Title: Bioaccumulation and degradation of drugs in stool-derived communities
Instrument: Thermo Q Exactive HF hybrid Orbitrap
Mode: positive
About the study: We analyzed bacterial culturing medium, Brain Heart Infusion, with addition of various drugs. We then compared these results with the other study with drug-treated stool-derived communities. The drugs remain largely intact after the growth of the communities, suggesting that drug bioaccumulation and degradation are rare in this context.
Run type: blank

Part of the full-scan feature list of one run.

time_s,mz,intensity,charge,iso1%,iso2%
135,206.8208,4.2e4,-,-,-
135,163.0943,3.1e4,-,-,-
135,199.1049,5.1e5,-,-,-
135,126.0551,4.0e5,-,-,-
135,198.1769,1.6e5,-,-,-
135,139.0729,1.1e5,-,-,-
135,173.9601,7.0e4,-,-,-
135,142.0977,6.8e4,-,-,-
135,206.1179,5.5e4,-,-,-
135,105.0339,4.7e4,-,-,-
135,207.1594,4.1e4,-,-,-
135,95.0860,3.8e4,-,-,-
135,432.2380,3.3e4,-,-,-
135,236.1130,2.8e4,-,-,-
136,150.1127,2.0e5,-,-,-
136,214.1456,1.2e5,-,-,-
136,132.0962,1.1e5,-,-,-
136,132.0973,1.1e5,-,-,-
136,196.2198,7.9e4,-,-,-
136,199.9174,6.2e4,-,-,-
136,168.1232,5.3e4,-,-,-
136,385.2453,4.8e4,-,-,-
136,196.1871,4.6e4,-,-,-
136,176.9526,4.6e4,-,-,-
136,240.2072,4.5e4,-,-,-
136,228.1344,4.4e4,-,-,-
136,188.1071,4.2e4,-,-,-
136,337.8162,4.1e4,-,-,-
136,195.1131,4.0e4,-,-,-
136,254.1614,5.1e5,1,14,-
136,318.8869,3.7e5,-,-,-
136,197.1674,6.5e4,-,-,-
136,335.8192,6.4e4,-,-,-
136,117.0913,5.0e4,-,-,-
136,228.0693,4.9e4,-,-,-
136,134.1089,4.5e4,-,-,-
136,243.1341,3.8e4,-,-,-
136,156.1134,3.4e4,-,-,-
136,229.1186,3.3e4,-,-,-
136,320.8842,1.2e5,-,-,-
